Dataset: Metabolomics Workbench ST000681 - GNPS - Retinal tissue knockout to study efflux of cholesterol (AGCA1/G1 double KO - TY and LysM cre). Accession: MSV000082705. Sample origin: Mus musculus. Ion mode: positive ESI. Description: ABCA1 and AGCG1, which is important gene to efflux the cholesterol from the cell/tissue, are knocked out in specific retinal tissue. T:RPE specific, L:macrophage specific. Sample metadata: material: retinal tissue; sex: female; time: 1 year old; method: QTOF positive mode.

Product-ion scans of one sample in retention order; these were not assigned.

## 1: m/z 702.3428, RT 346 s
124.9978;4
184.0730;100
445.1388;4

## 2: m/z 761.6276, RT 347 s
184.0735;28
542.4913;6
666.4819;10
703.5746;100
725.5569;24
761.6194;18

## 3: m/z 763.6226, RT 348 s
184.0731;10
577.5122;12
578.5216;100
621.4857;5
622.4908;73
703.5744;47
705.5798;18
761.6112;9

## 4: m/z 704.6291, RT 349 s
124.9999;6
184.0732;100
184.9615;5
185.0755;40
577.5203;12
686.5680;16
702.3361;8

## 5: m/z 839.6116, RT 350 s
652.5361;12
653.5405;9
654.5427;36
671.5040;3
697.5187;11
698.5194;100
812.5302;4

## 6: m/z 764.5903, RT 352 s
184.0734;41
579.5297;3
623.4975;6
706.5370;100
756.5551;51
764.5809;33

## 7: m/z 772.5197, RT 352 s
184.0724;14
577.5217;14
578.5262;18
579.5278;100
623.5038;4
706.5391;69
751.5411;8
756.5538;11
764.5782;16
768.5535;52
772.5273;16

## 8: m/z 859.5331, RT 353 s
184.0732;27
782.5657;7
806.5699;100

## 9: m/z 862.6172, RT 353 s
184.0727;9
674.5272;3
677.5476;62
782.5723;4
806.5698;61
844.6186;3
859.5892;100

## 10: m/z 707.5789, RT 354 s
125.0005;3
184.0732;100
185.0760;33
341.3066;4
627.5353;33
705.2853;8

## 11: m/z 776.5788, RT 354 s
184.0732;100
578.5110;3
609.4878;37
711.5829;6
729.5876;51
750.5283;44
776.5749;95

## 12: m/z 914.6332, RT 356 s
184.0738;28
729.5748;4
856.5844;10
906.6006;100

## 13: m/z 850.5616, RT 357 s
184.0734;19
605.5401;14
651.5340;15
732.5466;25
763.4547;6
794.5678;100
850.5600;33

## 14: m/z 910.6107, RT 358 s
184.0727;12
651.5296;4
695.5021;16
725.5471;33
794.5649;13
822.6015;3
828.5488;8
850.4843;3
850.5585;7
880.5797;100

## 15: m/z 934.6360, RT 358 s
184.0728;7
695.5060;6
725.5464;47
794.5690;5
806.5605;4
828.5505;11
878.5665;9
880.5768;53
910.5750;100
934.6328;23

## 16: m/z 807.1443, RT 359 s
86.0976;4
124.9998;9
184.0728;100
184.8558;4
184.9613;5
185.0750;27
804.9985;14

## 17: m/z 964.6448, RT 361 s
184.0723;14
627.5330;36
812.5415;12
822.5984;100

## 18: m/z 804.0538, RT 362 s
603.5351;100
651.5241;4
705.5873;31
734.5640;5
775.5486;9
792.5700;17

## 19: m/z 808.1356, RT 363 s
125.0005;4
184.0735;100
185.0762;25
186.0779;8
805.9982;4
806.5709;7

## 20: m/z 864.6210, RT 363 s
184.0737;6
385.2743;5
723.5329;100
806.5682;60
828.5529;7

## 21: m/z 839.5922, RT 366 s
184.0730;12
652.5361;4
653.5469;11
654.5517;100
698.5217;12
832.5861;39

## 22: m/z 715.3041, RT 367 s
252.2653;5
264.2687;54
282.2768;6
502.4954;11
520.5072;54
538.5239;7
547.4038;3
627.5353;15
681.4688;85
682.5587;100
683.4801;11
698.4980;32
700.5748;40

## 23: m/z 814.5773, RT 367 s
184.0731;8
629.5483;100
673.5186;23
782.5704;13

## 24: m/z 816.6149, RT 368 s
184.0730;18
627.5351;7
629.5497;54
630.5485;6
631.5560;26
673.5165;14
675.5270;7
758.5692;100
814.5538;30

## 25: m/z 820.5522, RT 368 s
184.0724;19
338.3039;3
385.2726;17
627.5345;5
629.5470;10
630.5539;4
631.5523;28
675.5187;6
758.5684;100
814.5566;5
816.5767;41
820.5521;64

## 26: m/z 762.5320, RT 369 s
184.0729;77
185.0756;10
186.0765;11
577.5198;6
720.5539;100

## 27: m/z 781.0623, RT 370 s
184.0733;11
577.5212;4
598.4899;4
652.5364;16
720.5569;13
722.4803;5
762.5876;100

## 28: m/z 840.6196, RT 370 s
184.0734;26
185.0765;4
655.5577;11
699.5345;49
782.5697;100
784.5770;58

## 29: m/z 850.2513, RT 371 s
184.0724;12
355.0697;9
371.1012;8
429.0872;3
445.1175;5
651.5306;4
655.5566;12
665.5482;12
699.5334;63
782.5704;100
784.5728;9
815.2178;4
840.5557;75
850.2491;27

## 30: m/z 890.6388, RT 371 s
184.0730;16
355.0719;7
371.0999;5
445.1243;3
651.5280;4
665.5522;13
699.5353;15
782.5659;32
832.5823;100
840.5606;19
850.2502;18
850.5756;18
890.6400;22

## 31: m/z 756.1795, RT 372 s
184.0725;23
362.2462;4
364.2591;3
383.2562;7
385.2737;5
746.4966;14
746.5655;100

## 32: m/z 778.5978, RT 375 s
184.0731;11
579.5327;11
623.5037;100
720.5515;3
778.5909;51

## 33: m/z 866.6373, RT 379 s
184.0732;26
681.5712;4
725.5475;65
808.5831;100
858.6001;88

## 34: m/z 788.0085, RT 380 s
125.0002;4
184.0734;98
603.5364;5
784.5873;100

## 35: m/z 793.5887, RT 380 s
184.0734;29
185.0763;5
603.5349;5
608.5544;8
650.5237;21
651.5251;18
652.5289;100
735.5717;5
784.5867;41
787.5958;18
788.5883;17

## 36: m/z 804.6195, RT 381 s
184.0732;24
608.5599;4
649.5197;7
650.5197;10
651.5266;8
652.5276;54
746.5702;46
784.5817;4
793.5765;100

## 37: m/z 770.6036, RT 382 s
184.0734;10
579.5345;16
580.5379;20
581.5405;100
731.6088;6
753.5553;12

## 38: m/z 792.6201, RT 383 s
184.0729;100
607.5559;15
649.5135;4
650.5209;5
651.5277;53
734.5693;82
785.5902;20
790.0551;5

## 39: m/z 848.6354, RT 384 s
184.0732;31
607.5593;4
651.5308;17
734.5651;29
790.5710;4
792.5908;100

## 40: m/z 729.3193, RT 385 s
124.9975;3
184.0734;51
211.1980;6
285.2426;52
313.2650;3
364.2610;23
456.3341;4
497.3881;7
507.4742;19
514.3575;7
514.4658;100
648.4679;5
648.4993;38
648.5284;14

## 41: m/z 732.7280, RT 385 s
125.0002;7
184.0732;100
184.9616;6
185.0754;42
714.5992;18
730.2764;9

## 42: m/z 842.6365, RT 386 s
184.0734;14
655.5665;4
656.5691;5
657.5700;32
701.5490;17
834.6016;100

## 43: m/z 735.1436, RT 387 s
86.0982;5
125.0002;13
184.0732;100
184.8561;4
184.9618;6
185.0753;31
496.3399;4
497.3427;4
733.2320;10

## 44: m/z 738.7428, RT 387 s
124.9998;4
184.0734;100
185.0761;26
186.0773;15
187.0804;4
734.5663;11
735.5750;59

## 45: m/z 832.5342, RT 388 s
184.0726;8
490.2730;3
491.2762;3
631.5603;3
675.5351;100
772.5750;3
816.5562;74

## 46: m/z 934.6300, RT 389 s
184.0730;24
675.5361;20
734.5701;4
786.4747;11
816.5566;21
832.5533;61
846.5984;24
934.6331;100

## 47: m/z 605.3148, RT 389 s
117.0094;11
403.2454;2
459.3058;2
575.3029;41
605.3163;100

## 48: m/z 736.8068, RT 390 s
125.0000;5
184.0733;100
185.0757;46
186.0775;27
732.6101;6
734.2303;9

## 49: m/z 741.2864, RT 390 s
125.0002;3
184.0738;75
185.0770;30
186.0783;16
600.5046;5
736.5782;100

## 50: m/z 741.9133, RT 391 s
184.0727;23
600.5039;7
601.5189;100
736.5731;29

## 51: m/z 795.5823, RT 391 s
184.0733;12
579.5345;100
601.5181;66
606.5562;3
654.5477;4
736.5793;8
737.5806;10
742.5570;74
778.5626;14

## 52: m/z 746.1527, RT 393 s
184.0729;46
185.0752;4
311.2588;43
364.2607;21
533.4943;13
674.5105;100
734.5674;11
735.5735;10

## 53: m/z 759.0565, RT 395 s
184.0736;100
185.0767;3
609.5231;34
750.5496;14

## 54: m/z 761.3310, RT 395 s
86.0978;5
125.0002;10
184.0729;100
184.8566;8
184.9640;5
185.0749;36
497.3434;4
757.6240;4
759.1633;20

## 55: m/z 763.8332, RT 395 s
184.0736;100
185.0766;36
186.0779;21
187.0809;3
761.1631;4
761.5914;30

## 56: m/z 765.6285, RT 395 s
184.0736;30
185.0771;13
186.0782;10
580.5334;6
624.5087;4
763.5958;100

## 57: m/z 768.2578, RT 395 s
184.0730;21
185.0773;5
186.0787;5
579.5380;5
580.5397;13
624.5118;10
627.5335;42
763.5949;100
765.5980;58

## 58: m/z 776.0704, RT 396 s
292.3016;3
385.2751;76
386.2773;18
387.2800;9
390.2771;34
391.2808;8
392.2844;3
508.2819;4
633.5248;17
635.5346;19
774.5463;100

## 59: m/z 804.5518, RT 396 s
385.2756;21
386.2751;17
387.2834;9
390.2762;11
391.2807;9
392.2826;3
633.5244;6
635.5363;25
663.5344;22
774.5460;36
775.5444;13
776.5505;100
804.5544;24

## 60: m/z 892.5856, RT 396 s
184.0732;15
635.5379;5
663.5320;15
751.5676;20
774.5428;9
775.5439;3
776.5511;21
804.5598;12
834.6013;100

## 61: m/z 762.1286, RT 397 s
124.9997;4
184.0728;100
185.0756;33
186.0773;11
758.6226;8
760.1605;5

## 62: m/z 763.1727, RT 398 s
184.0733;100
185.0763;36
186.0774;24
761.1619;4
761.5945;10

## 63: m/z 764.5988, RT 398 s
184.0731;19
185.0759;8
186.0777;8
187.0797;2
579.5338;18
623.5021;12
762.5856;8
764.5952;100
